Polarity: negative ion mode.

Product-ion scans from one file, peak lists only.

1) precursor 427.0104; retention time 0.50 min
over 10%: 111.0088, 191.0196, 427.0104

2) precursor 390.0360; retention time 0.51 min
over 10%: 111.0089, 390.0364

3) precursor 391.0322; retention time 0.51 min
over 10%: 390.0359, 391.0323

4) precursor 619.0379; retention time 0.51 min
over 10%: 87.0087, 111.0087, 191.0194, 427.0097

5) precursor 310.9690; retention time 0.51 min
over 10%: 191.0198 | up to 10%: 111.0088, 173.0092, 192.0231, 202.0788

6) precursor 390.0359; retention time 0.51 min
over 10%: 111.0089, 216.0196, 390.0363 | up to 10%: 202.0788, 217.0162

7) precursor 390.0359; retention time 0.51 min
over 10%: 111.0088, 216.0195, 390.0365 | up to 10%: 202.0788

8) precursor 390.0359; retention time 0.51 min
over 10%: 111.0089, 216.0195, 390.0367

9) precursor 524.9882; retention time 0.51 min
over 10%: 111.0088, 191.0198, 332.9538, 427.0103

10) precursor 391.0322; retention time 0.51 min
over 10%: 111.0089, 217.0162, 391.0329 | up to 10%: 202.0788

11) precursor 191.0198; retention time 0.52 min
over 10%: 191.0199

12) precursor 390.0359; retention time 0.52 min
over 10%: 111.0088, 216.0196, 390.0363 | up to 10%: 202.0788, 217.0162

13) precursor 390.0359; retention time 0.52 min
over 10%: 111.0088, 216.0195, 390.0364 | up to 10%: 202.0788, 217.0161

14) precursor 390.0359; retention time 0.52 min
over 10%: 111.0089, 202.0788, 216.0196, 390.0365

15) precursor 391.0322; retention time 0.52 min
over 10%: 111.0089, 217.0163, 391.0331 | up to 10%: 191.0198, 202.0788, 203.0827

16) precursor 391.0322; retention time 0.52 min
over 10%: 111.0089, 217.0163, 391.0329 | up to 10%: 191.0199, 202.0788

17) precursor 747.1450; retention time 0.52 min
over 10%: 191.0197, 405.0262

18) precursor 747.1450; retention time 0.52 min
over 10%: 191.0198, 202.0788, 405.0267

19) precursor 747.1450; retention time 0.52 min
over 10%: 191.0197, 405.0262

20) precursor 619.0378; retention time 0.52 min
over 10%: 111.0088, 191.0197, 202.0788, 427.0103

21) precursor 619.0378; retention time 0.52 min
over 10%: 111.0089, 191.0198, 427.0104 | up to 10%: 202.0788

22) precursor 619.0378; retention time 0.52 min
over 10%: 111.0088, 191.0196, 427.0101 | up to 10%: 202.0788

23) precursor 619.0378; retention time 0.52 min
over 10%: 111.0088, 191.0197, 427.0103

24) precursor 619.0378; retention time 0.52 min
over 10%: 191.0198, 427.0105

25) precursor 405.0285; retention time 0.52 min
over 10%: 61.9885, 111.0089, 191.0199, 405.0290

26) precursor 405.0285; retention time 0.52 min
over 10%: 61.9884, 111.0089, 191.0199, 405.0291

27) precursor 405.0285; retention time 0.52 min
over 10%: 61.9885, 111.0089, 191.0199, 405.0296

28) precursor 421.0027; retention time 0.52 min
over 10%: 111.0089, 191.0199

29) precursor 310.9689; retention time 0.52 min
over 10%: 111.0088, 191.0197, 202.0788, 310.9700 | up to 10%: 87.0088

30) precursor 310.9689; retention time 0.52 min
over 10%: 111.0088, 191.0197, 310.9697 | up to 10%: 87.0087, 202.0788

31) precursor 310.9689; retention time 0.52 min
over 10%: 111.0089, 191.0199, 310.9701 | up to 10%: 202.0788

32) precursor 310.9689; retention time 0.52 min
over 10%: 111.0088, 191.0198, 310.9695

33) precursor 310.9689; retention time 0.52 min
over 10%: 111.0088, 191.0197, 310.9693

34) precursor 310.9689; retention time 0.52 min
over 10%: 111.0088, 191.0198

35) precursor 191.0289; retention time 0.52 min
over 10%: 191.0198

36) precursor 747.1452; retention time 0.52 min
over 10%: 111.0089, 191.0198, 202.0788

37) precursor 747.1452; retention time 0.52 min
over 10%: 111.0088, 191.0197

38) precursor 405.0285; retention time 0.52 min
over 10%: 61.9884, 85.0295, 87.0088, 111.0089, 191.0198

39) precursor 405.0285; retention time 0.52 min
over 10%: 61.9884, 87.0087, 111.0088, 191.0197

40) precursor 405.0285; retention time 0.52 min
over 10%: 61.9884, 111.0088, 191.0197

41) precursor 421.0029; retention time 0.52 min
over 10%: 85.0295, 87.0088, 111.0089, 191.0198

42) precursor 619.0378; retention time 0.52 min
over 10%: 111.0088, 191.0197, 427.0104 | up to 10%: 202.0788

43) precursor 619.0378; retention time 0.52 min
over 10%: 111.0089, 191.0199, 427.0108 | up to 10%: 202.0788

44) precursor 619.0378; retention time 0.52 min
over 10%: 111.0088, 191.0197, 427.0104 | up to 10%: 202.0788

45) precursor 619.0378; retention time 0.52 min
over 10%: 111.0089, 191.0198, 427.0107

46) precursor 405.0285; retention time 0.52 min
over 10%: 61.9885, 111.0089, 191.0200, 405.0300

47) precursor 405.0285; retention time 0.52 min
over 10%: 61.9885, 111.0089, 191.0199, 405.0290

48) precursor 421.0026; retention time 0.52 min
over 10%: 111.0089, 191.0199

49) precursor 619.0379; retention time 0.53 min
over 10%: 191.0199 | up to 10%: 111.0088, 173.0092, 192.0231, 405.0285

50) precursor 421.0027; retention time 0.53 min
over 10%: 191.0199 | up to 10%: 111.0088, 192.0231, 405.0285

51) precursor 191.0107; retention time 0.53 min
over 10%: 191.0199

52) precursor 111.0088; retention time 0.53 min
over 10%: 67.0190, 111.0089

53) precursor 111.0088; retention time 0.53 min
over 10%: 67.0189, 111.0089

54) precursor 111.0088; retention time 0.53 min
over 10%: 67.0190, 111.0089

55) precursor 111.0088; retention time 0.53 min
over 10%: 67.0190, 111.0089

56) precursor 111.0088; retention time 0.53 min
over 10%: 67.0189, 111.0089

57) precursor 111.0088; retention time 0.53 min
over 10%: 67.0189, 111.0089

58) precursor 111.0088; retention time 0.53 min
over 10%: 67.0190, 111.0089

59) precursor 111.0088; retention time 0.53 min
over 10%: 67.0190, 111.0089

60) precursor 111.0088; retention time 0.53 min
over 10%: 67.0190, 111.0089
